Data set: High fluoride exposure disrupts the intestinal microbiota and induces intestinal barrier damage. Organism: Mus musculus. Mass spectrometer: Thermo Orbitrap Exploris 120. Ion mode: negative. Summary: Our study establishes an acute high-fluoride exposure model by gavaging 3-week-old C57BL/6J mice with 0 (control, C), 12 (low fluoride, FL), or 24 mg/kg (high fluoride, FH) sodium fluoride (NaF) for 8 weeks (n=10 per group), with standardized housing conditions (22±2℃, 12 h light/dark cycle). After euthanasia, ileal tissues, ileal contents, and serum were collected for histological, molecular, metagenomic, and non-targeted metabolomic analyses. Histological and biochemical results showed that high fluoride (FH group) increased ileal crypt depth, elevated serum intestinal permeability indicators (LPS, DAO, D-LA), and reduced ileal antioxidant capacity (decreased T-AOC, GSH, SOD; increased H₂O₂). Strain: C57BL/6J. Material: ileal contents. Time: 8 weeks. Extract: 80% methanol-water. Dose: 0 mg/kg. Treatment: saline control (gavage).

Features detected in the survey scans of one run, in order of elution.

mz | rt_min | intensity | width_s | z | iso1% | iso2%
563.1402 | 0.56 | 6.2e5 | 1 | - | - | -
544.9079 | 0.56 | 5.9e5 | 1 | - | - | -
560.8843 | 0.56 | 5.9e5 | 1 | - | - | -
699.1143 | 0.56 | 5.4e5 | 1 | - | - | -
660.9845 | 0.56 | 5.4e5 | 1 | - | - | -
423.0586 | 0.56 | 5.3e5 | 1 | - | - | -
647.1031 | 0.56 | 5.0e5 | 1 | - | - | -
419.9935 | 0.56 | 4.7e5 | 2 | - | - | -
612.8947 | 0.56 | 4.7e5 | 1 | - | - | -
628.8715 | 0.56 | 4.6e5 | 1 | - | - | -
430.9273 | 0.56 | 3.5e6 | 2 | 1 | 22 | 14
446.9033 | 0.56 | 2.5e6 | 2 | 1 | 13 | -
498.9148 | 0.56 | 2.4e6 | 2 | 1 | 19 | -
599.0148 | 0.56 | 1.7e6 | 2 | 1 | 34 | -
547.0034 | 0.56 | 1.4e6 | 2 | 1 | 21 | -
614.9905 | 0.56 | 1.4e6 | 2 | - | - | -
667.0020 | 0.56 | 1.2e6 | 1 | 1 | 29 | 26
682.9774 | 0.56 | 1.1e6 | 2 | 1 | 31 | -
734.9883 | 0.56 | 9.2e5 | 1 | - | - | -
802.9757 | 0.56 | 6.0e5 | 1 | - | - | -
539.9910 | 0.56 | 4.8e5 | 1 | - | - | -
630.9655 | 0.56 | 4.7e5 | 2 | - | - | -
487.9809 | 0.56 | 4.5e5 | 1 | - | - | -
417.0468 | 0.57 | 3.6e6 | 3 | 1 | 11 | -
514.8905 | 0.57 | 2.1e6 | 2 | 1 | 17 | 11
582.8777 | 0.57 | 2.0e6 | 2 | - | - | -
566.9021 | 0.57 | 1.6e6 | 2 | 1 | 26 | 17
650.8647 | 0.57 | 1.4e6 | 2 | 1 | 23 | 19
634.8893 | 0.57 | 1.1e6 | 2 | 1 | 26 | -
750.9641 | 0.57 | 9.1e5 | 2 | - | - | -
462.8780 | 0.57 | 8.8e5 | 2 | - | - | -
818.9507 | 0.57 | 7.6e5 | 1 | - | - | -
886.9385 | 0.57 | 6.0e5 | 1 | - | - | -
834.9260 | 0.57 | 5.3e5 | 2 | - | - | -
721.1081 | 0.57 | 5.2e5 | 2 | - | - | -
698.9533 | 0.57 | 5.0e5 | 2 | - | - | -
766.9397 | 0.57 | 5.0e5 | 2 | - | - | -
485.0343 | 0.57 | 3.7e6 | 2 | 1 | 11 | -
621.0090 | 0.57 | 3.2e6 | 2 | 1 | 18 | -
553.0215 | 0.57 | 3.2e6 | 2 | 1 | 14 | -
349.0595 | 0.57 | 3.0e6 | 3 | 1 | 15 | -
756.9836 | 0.57 | 1.6e6 | 2 | 1 | 18 | -
530.8655 | 0.57 | 9.8e5 | 2 | - | - | -
394.8902 | 0.57 | 9.6e5 | 3 | - | - | -
598.8522 | 0.57 | 9.1e5 | 2 | - | - | -
786.8388 | 0.57 | 7.1e5 | 2 | - | - | -
702.8772 | 0.57 | 6.7e5 | 2 | - | - | -
789.0953 | 0.57 | 4.7e5 | 2 | - | - | -
636.9830 | 0.58 | 2.9e6 | 2 | 1 | 14 | -
704.9701 | 0.58 | 2.7e6 | 2 | 1 | 20 | 13
568.9955 | 0.58 | 2.5e6 | 2 | 1 | 18 | -
688.9961 | 0.58 | 2.4e6 | 2 | 1 | 16 | -
772.9572 | 0.58 | 2.3e6 | 2 | - | - | -
501.0080 | 0.58 | 2.2e6 | 2 | 1 | 13 | -
281.0725 | 0.58 | 2.2e6 | 3 | - | - | -
840.9447 | 0.58 | 1.9e6 | 2 | 1 | 17 | -
433.0207 | 0.58 | 1.5e6 | 2 | - | - | -
720.9440 | 0.58 | 1.3e6 | 2 | - | - | -
908.9323 | 0.58 | 1.2e6 | 2 | - | - | -
792.8586 | 0.58 | 1.2e6 | 2 | - | - | -
649.0151 | 0.58 | 1.2e6 | 2 | - | - | -
652.9568 | 0.58 | 1.1e6 | 2 | - | - | -
365.0334 | 0.58 | 1.0e6 | 2 | - | - | -
380.0056 | 0.58 | 9.8e5 | 2 | 1 | 27 | -
824.9703 | 0.58 | 9.6e5 | 2 | - | - | -
244.0310 | 0.58 | 9.5e5 | 3 | - | - | -
718.8517 | 0.58 | 9.4e5 | 2 | - | - | -
666.8395 | 0.58 | 7.9e5 | 2 | - | - | -
734.8265 | 0.58 | 7.8e5 | 1 | - | - | -
976.9209 | 0.58 | 7.6e5 | 2 | - | - | -
892.9582 | 0.58 | 7.1e5 | 2 | - | - | -
717.0027 | 0.58 | 6.5e5 | 2 | - | - | -
765.9471 | 0.58 | 5.8e5 | 1 | - | - | -
833.9328 | 0.58 | 5.1e5 | 1 | - | - | -
802.8144 | 0.58 | 4.9e5 | 2 | - | - | -
850.8989 | 0.58 | 4.7e5 | 1 | - | - | -
782.9113 | 0.58 | 4.6e5 | 2 | - | - | -
860.8459 | 0.58 | 4.5e5 | 2 | - | - | -
213.0853 | 0.58 | 3.3e6 | 3 | 1 | 9 | -
426.0111 | 0.58 | 3.3e6 | 2 | 1 | 12 | -
808.8320 | 0.58 | 2.7e6 | 2 | 1 | 18 | -
493.9987 | 0.58 | 2.6e6 | 2 | 1 | 11 | -
724.8711 | 0.58 | 2.4e6 | 2 | 1 | 12 | -
824.8060 | 0.58 | 2.1e6 | 2 | 1 | 22 | 19
561.9861 | 0.58 | 2.0e6 | 2 | - | - | -
629.9736 | 0.58 | 1.7e6 | 2 | - | - | -
577.9600 | 0.58 | 1.7e6 | 2 | - | - | -
513.0406 | 0.58 | 1.6e6 | 2 | 1 | 19 | -
441.9851 | 0.58 | 1.6e6 | 2 | - | - | -
788.9310 | 0.58 | 1.5e6 | 2 | 1 | 23 | -
892.7927 | 0.58 | 1.4e6 | 1 | - | - | -
876.8189 | 0.58 | 1.2e6 | 1 | - | - | -
581.0278 | 0.58 | 1.2e6 | 2 | - | - | -
713.9340 | 0.58 | 1.2e6 | 2 | - | - | -
856.9184 | 0.58 | 1.1e6 | 2 | - | - | -
312.0183 | 0.58 | 1.1e6 | 3 | - | - | -
697.9603 | 0.58 | 1.0e6 | 2 | - | - | -
584.9696 | 0.58 | 9.4e5 | 2 | - | - | -
960.7791 | 0.58 | 8.6e5 | 2 | - | - | -
748.8316 | 0.58 | 8.0e5 | 1 | - | - | -
924.9059 | 0.58 | 7.9e5 | 2 | - | - | -
714.8386 | 0.58 | 7.7e5 | 1 | - | - | -
706.8507 | 0.58 | 7.3e5 | 1 | - | - | -
782.8263 | 0.58 | 6.5e5 | 1 | - | - | -
797.8948 | 0.58 | 6.1e5 | 1 | - | - | -
944.8075 | 0.58 | 6.0e5 | 1 | - | - | -
732.8575 | 0.58 | 5.8e5 | 1 | - | - | -
664.8701 | 0.58 | 5.6e5 | 1 | - | - | -
872.8926 | 0.58 | 5.4e5 | 1 | - | - | -
849.9080 | 0.58 | 5.3e5 | 2 | - | - | -
832.8750 | 0.58 | 5.2e5 | 1 | - | - | -
790.8926 | 0.58 | 5.2e5 | 1 | - | - | -
992.8954 | 0.58 | 5.0e5 | 1 | - | - | -
646.8514 | 0.58 | 4.8e5 | 1 | - | - | -
804.9046 | 0.58 | 4.7e5 | 1 | - | - | -
816.8193 | 0.58 | 4.6e5 | 1 | - | - | -
348.8947 | 0.58 | 3.8e6 | 2 | - | - | -
309.0786 | 0.58 | 3.5e6 | 3 | 1 | 7 | -
377.0657 | 0.58 | 3.0e6 | 3 | - | - | -
772.7929 | 0.58 | 2.0e6 | 1 | - | - | -
445.0532 | 0.58 | 2.0e6 | 3 | 1 | 15 | -
704.8058 | 0.58 | 2.0e6 | 1 | - | - | -
509.9728 | 0.58 | 1.9e6 | 2 | - | - | -
568.8312 | 0.58 | 1.8e6 | 1 | - | - | -
636.8184 | 0.58 | 1.8e6 | 1 | - | - | -
645.9473 | 0.58 | 1.6e6 | 2 | 1 | 22 | -
393.0396 | 0.58 | 1.5e6 | 2 | - | - | -
373.9976 | 0.58 | 1.4e6 | 2 | - | - | -
840.7800 | 0.58 | 1.3e6 | 1 | - | - | -
529.0144 | 0.58 | 1.3e6 | 2 | - | - | -
461.0270 | 0.58 | 1.2e6 | 2 | - | - | -
597.0020 | 0.58 | 1.2e6 | 2 | - | - | -
196.9465 | 0.58 | 1.1e6 | 2 | - | - | -
664.9892 | 0.58 | 1.1e6 | 2 | - | - | -
661.9207 | 0.58 | 9.4e5 | 1 | - | - | -
781.9201 | 0.58 | 8.8e5 | 2 | - | - | -
908.7667 | 0.58 | 8.5e5 | 1 | - | - | -
593.9337 | 0.58 | 7.5e5 | 2 | - | - | -
395.9793 | 0.58 | 7.4e5 | 2 | - | - | -
732.9760 | 0.58 | 7.3e5 | 2 | - | - | -
729.9079 | 0.58 | 6.7e5 | 2 | - | - | -
516.9819 | 0.58 | 6.6e5 | 2 | - | - | -
638.8168 | 0.58 | 6.5e5 | 1 | - | - | -
799.8828 | 0.58 | 6.2e5 | 1 | - | - | -
612.9759 | 0.58 | 6.0e5 | 1 | - | - | -
736.9162 | 0.58 | 5.7e5 | 1 | - | - | -
525.9463 | 0.58 | 5.4e5 | 2 | - | - | -
570.8296 | 0.58 | 5.3e5 | 1 | - | - | -
706.8054 | 0.58 | 5.2e5 | 1 | - | - | -
350.8921 | 0.58 | 5.1e5 | 2 | - | - | -
680.8456 | 0.58 | 5.0e5 | 1 | - | - | -
463.9664 | 0.58 | 4.8e5 | 2 | - | - | -
173.1040 | 0.59 | 3.5e6 | 3 | 1 | 9 | -
511.9589 | 0.59 | 1.7e6 | 1 | - | - | -
500.8436 | 0.59 | 1.5e6 | 2 | - | - | -
280.9077 | 0.59 | 1.5e6 | 2 | - | - | -
663.9082 | 0.59 | 1.4e6 | 1 | - | - | -
731.8956 | 0.59 | 1.0e6 | 1 | - | - | -
325.0524 | 0.59 | 9.7e5 | 2 | - | - | -
679.8818 | 0.59 | 9.4e5 | 1 | - | - | -
432.8566 | 0.59 | 8.7e5 | 1 | - | - | -
747.8698 | 0.59 | 8.2e5 | 1 | - | - | -
257.0652 | 0.59 | 7.4e5 | 1 | - | - | -
238.0231 | 0.59 | 7.0e5 | 2 | - | - | -
306.0102 | 0.59 | 6.6e5 | 2 | - | - | -
720.7792 | 0.59 | 5.6e5 | 1 | - | - | -
331.1128 | 0.59 | 5.2e5 | 3 | - | - | -
544.9886 | 0.59 | 5.0e5 | 1 | - | - | -
788.7672 | 0.59 | 4.8e5 | 1 | - | - | -
763.8436 | 0.59 | 4.6e5 | 1 | - | - | -
391.9578 | 0.59 | 3.3e6 | 1 | - | - | -
443.9713 | 0.59 | 2.9e6 | 1 | - | - | -
459.9453 | 0.59 | 2.5e6 | 1 | - | - | -
323.9707 | 0.59 | 2.4e6 | 1 | - | - | -
527.9324 | 0.59 | 2.1e6 | 1 | - | - | -
335.0078 | 0.59 | 1.8e6 | 1 | - | - | -
267.0205 | 0.59 | 1.6e6 | 1 | - | - | -
350.9815 | 0.59 | 7.6e5 | 1 | - | - | -
435.0205 | 0.59 | 6.0e5 | 2 | - | - | -
503.0083 | 0.59 | 5.9e5 | 2 | - | - | -
654.9567 | 0.59 | 4.6e5 | 2 | - | - | -
395.9562 | 0.60 | 3.1e6 | 1 | - | - | -
221.9992 | 0.60 | 3.1e6 | 1 | - | - | -
281.0861 | 0.60 | 2.8e6 | 1 | - | - | -
343.9427 | 0.60 | 2.6e6 | 1 | - | - | -
349.0231 | 0.60 | 2.5e6 | 1 | - | - | -
289.9865 | 0.60 | 1.9e6 | 1 | - | - | -
237.9731 | 0.60 | 1.1e6 | 1 | - | - | -
187.9963 | 0.60 | 9.4e5 | 1 | - | - | -
305.9604 | 0.60 | 9.1e5 | 1 | - | - | -
300.1287 | 0.60 | 5.3e5 | 1 | - | - | -
278.0422 | 0.60 | 3.8e6 | 1 | - | - | -
332.1489 | 0.60 | 3.2e6 | 1 | - | - | -
301.0082 | 0.60 | 3.1e6 | 1 | - | - | -
319.0186 | 0.60 | 2.6e6 | 1 | - | - | -
259.0543 | 0.60 | 2.5e6 | 1 | - | - | -
301.0573 | 0.60 | 2.5e6 | 1 | - | - | -
200.0172 | 0.60 | 2.4e6 | 1 | - | - | -
242.0753 | 0.60 | 2.4e6 | 1 | - | - | -
258.0703 | 0.60 | 2.3e6 | 1 | - | - | -
